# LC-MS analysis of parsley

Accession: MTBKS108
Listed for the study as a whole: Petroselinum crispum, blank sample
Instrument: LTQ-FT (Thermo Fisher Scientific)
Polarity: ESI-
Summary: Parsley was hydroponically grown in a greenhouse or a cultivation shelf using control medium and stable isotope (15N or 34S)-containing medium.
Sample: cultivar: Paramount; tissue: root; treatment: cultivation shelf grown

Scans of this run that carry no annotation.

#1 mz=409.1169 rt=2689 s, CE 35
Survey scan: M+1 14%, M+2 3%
240.9986 100
257.0110 7

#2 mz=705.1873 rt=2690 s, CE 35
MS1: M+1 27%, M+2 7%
209.0505 7
413.1297 100
616.8080 14
661.0837 10

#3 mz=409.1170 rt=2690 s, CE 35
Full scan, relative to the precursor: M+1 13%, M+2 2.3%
240.9847 100
257.0142 7

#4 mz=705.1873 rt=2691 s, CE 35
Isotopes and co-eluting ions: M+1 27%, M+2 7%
208.9096 7
358.0253 8
413.4630 58
414.2578 100
454.7493 8
511.1452 12
538.3578 6
616.6357 6
618.0509 13
625.3657 9
646.2519 8
653.5676 5
660.2106 32
661.9747 25
662.6069 22
668.4595 6
687.6837 22
688.3143 18

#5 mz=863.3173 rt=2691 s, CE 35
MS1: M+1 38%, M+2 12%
327.1749 18
345.1754 12
387.0793 100
431.0071 9
666.2854 8
731.3347 5
817.0290 7
819.2723 15
845.3392 9

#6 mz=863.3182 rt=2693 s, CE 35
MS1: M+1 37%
327.1585 16
345.2435 21
387.2017 100
431.3506 5
666.3898 5
729.0193 5
777.2578 5
819.1288 20
845.5767 5

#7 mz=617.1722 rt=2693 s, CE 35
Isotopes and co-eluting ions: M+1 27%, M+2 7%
253.0631 21
265.1131 21
417.2157 29
440.7861 18
472.3080 17
474.3463 21
475.3181 16
499.4356 18
527.4980 26
531.1318 20
556.2213 30
559.3726 44
571.2120 72
572.2286 34
573.2216 19
574.2604 100
598.5165 21
599.3223 69

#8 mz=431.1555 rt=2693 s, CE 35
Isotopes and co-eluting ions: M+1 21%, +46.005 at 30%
269.0392 100

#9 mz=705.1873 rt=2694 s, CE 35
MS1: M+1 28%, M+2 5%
209.1020 5
413.1646 100
616.7711 13
661.0207 4

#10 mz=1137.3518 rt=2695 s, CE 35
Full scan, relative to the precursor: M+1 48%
482.3589 42
485.1243 61
564.3376 12
689.1075 44
779.3311 31
853.4838 100
887.6763 21
914.8594 18
943.1946 30
961.3539 54
974.6445 40
989.1389 50
1093.1453 66
1118.9475 9
1119.5581 91

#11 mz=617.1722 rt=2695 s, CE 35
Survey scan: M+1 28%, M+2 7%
265.0841 35
265.9667 20
277.2975 9
473.1821 11
474.2502 29
529.2789 12
542.4072 24
555.2249 13
556.2620 42
557.2130 15
559.1832 32
571.1847 14
572.2994 24
573.2517 65
574.4208 100
575.4529 11
598.6409 24
599.2912 36

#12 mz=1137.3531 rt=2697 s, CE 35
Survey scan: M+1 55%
563.2375 12
572.4498 33
630.3922 47
797.4335 17
799.3645 49
824.0533 88
825.1224 28
971.3716 100
1077.1387 23
1095.5171 36

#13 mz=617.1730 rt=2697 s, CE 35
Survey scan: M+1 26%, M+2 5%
254.1337 11
265.1645 33
266.2274 18
417.2415 20
473.4069 19
474.4269 19
495.4698 11
541.3455 27
542.3571 39
554.3165 21
555.4168 23
556.3164 74
559.3982 25
572.4117 52
573.2336 63
574.2313 100
575.3690 36
599.3893 23

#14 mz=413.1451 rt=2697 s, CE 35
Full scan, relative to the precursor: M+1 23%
179.0870 8
194.0000 15
209.0587 100

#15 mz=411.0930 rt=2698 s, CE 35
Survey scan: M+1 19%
238.9993 4
240.9778 92
242.0783 82
242.9897 100
257.0110 11
257.9052 8
259.0238 10
367.1810 5

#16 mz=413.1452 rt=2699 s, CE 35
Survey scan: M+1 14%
178.9860 7
194.1045 17
209.0736 100

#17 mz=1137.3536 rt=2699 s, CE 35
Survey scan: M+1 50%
529.2214 60
663.1041 16
961.1394 100
972.8920 19
1008.6741 14
1041.5978 36
1077.1182 85
1093.5757 12

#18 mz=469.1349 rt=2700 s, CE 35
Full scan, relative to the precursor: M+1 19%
162.9751 8
305.1155 6
325.1068 100
367.2005 25
407.2002 6

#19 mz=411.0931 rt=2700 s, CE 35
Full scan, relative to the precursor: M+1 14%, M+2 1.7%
241.0198 50
242.0475 35
243.1289 100
257.0313 6
259.0472 6
339.3603 5
367.2756 18

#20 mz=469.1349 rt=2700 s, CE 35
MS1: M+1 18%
163.0145 7
305.0753 5
325.1446 100
367.1447 21
407.2584 4

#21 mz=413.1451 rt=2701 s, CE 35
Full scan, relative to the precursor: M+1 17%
179.0897 8
194.0997 17
209.0306 100

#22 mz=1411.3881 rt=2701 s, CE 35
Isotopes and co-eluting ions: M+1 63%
1249.0900 100

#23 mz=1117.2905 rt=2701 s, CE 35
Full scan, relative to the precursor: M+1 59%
382.3418 8
385.4159 37
415.2155 30
417.2500 17
433.3654 94
793.2203 25
833.1055 35
947.6239 36
950.0402 46
990.8364 24
1037.5562 28
1072.5889 100
1080.4552 14
1083.1531 29
1087.2880 18

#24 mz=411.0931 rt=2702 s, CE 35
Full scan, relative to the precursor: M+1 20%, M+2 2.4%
240.9730 63
242.0578 39
243.0608 100
257.0257 7
259.0768 6

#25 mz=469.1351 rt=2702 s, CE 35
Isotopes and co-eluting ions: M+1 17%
162.9345 9
305.1563 4
325.1061 100
367.1009 23
407.2274 5

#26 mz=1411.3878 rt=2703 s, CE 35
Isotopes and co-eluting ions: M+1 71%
835.3743 39
1393.3530 100

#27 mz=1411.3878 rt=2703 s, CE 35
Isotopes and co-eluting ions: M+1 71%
1250.3566 100
1368.9620 30

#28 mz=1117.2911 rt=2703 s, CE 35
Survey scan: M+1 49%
504.2907 65
577.4994 45
660.3843 53
697.7604 16
780.4991 90
805.7108 26
919.5193 36
925.3435 30
967.3981 78
985.7712 51
1064.8491 57
1073.4929 53
1074.1365 39
1099.3759 100

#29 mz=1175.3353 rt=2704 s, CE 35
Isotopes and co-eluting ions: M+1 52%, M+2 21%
799.4342 39
1077.7158 100
1099.5112 29
1156.8931 24

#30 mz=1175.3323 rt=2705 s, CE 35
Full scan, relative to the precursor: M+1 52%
637.6927 17
848.4900 43
989.6171 55
1011.9960 44
1027.7269 50
1028.6531 14
1156.3523 100

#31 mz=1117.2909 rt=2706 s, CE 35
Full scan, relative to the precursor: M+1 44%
382.8259 63
699.3654 25
781.4443 59
792.2411 9
963.8004 100
1041.0801 44
1073.6344 36
1080.6305 23
1082.6201 58

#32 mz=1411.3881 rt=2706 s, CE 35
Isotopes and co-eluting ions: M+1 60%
911.6259 79
1336.8831 100
1369.1052 79

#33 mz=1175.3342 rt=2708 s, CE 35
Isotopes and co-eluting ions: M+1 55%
540.3099 10
605.2656 52
640.0632 83
933.4446 100
959.6023 37
1012.3605 69
1130.4852 36
1157.5569 13

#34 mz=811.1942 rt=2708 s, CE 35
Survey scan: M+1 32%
767.2422 100

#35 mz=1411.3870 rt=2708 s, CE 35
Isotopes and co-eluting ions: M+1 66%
943.5647 100
1344.2244 62

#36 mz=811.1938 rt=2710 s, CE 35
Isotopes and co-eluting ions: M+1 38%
767.2628 100

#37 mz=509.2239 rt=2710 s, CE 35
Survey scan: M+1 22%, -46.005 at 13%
463.2551 100

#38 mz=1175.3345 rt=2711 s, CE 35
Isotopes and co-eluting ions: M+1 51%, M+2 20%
369.3077 14
701.4963 67
711.8683 34
786.4876 25
799.5493 7
850.5638 19
869.3547 25
954.3135 35
1029.1503 56
1047.4156 16
1059.8875 100
1114.8693 11
1131.0286 44
1132.3939 34
1143.2980 52
1158.6486 29

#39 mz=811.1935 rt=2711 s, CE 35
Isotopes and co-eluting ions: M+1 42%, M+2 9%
767.2551 100

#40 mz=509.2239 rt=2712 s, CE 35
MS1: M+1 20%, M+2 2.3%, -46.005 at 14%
463.3419 100

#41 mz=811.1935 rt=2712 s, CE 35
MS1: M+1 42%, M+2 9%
767.2584 100

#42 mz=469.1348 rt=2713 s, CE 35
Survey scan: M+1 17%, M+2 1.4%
163.0437 7
305.1329 5
325.1434 100
326.1296 14
367.1655 22

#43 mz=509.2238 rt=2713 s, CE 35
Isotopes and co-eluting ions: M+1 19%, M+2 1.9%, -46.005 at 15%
463.2892 100

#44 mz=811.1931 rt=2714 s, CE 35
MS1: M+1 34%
767.2900 100
768.2878 28

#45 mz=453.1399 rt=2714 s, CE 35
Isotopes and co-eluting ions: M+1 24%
163.0619 5
227.1420 64
229.0620 5
245.1499 4
289.2042 8
407.1154 100

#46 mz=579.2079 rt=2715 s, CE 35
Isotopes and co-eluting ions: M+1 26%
383.1870 100
531.2713 18

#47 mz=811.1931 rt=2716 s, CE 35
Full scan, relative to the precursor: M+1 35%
767.2755 100
768.3011 13

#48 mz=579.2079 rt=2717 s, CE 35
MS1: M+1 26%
383.2372 100
384.2230 45
531.2439 12
532.2304 11

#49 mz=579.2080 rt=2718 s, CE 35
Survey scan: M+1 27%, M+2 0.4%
383.1895 100
531.2539 18

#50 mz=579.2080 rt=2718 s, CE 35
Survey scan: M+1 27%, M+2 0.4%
383.2457 100
384.2263 53
531.1798 12
532.2059 13

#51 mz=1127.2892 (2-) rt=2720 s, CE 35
563.2432 100
903.6102 8
904.9547 8
1108.1155 8

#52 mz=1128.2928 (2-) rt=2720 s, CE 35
563.2261 100

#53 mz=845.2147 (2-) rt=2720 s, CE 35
563.2594 15
682.5212 4
683.3773 5
800.2984 100
801.3962 20
827.5543 8

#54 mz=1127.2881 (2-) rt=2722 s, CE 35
520.1597 6
563.1336 100

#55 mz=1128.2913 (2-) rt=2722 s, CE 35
563.2609 100

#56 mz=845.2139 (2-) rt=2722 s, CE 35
297.0085 11
315.1963 6
339.7716 17
431.1620 19
445.0552 15
462.8000 41
477.2141 6
499.2458 13
537.5708 11
563.3126 76
564.6266 11
669.4442 13
715.4948 11
782.7501 5
800.1900 100
801.2634 95
827.6896 42
1126.8053 33

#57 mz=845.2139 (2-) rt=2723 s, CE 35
563.2924 100
1126.8318 77

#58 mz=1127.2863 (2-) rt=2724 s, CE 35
539.4705 5
563.2084 100
738.5019 8
929.3685 6

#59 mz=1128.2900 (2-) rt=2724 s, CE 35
563.2373 100

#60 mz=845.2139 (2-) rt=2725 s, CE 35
476.5356 6
563.2382 100
683.4501 13
763.5618 5
800.3420 41
801.3782 12
826.3209 9
827.6229 6
1126.8281 39
1300.4650 4
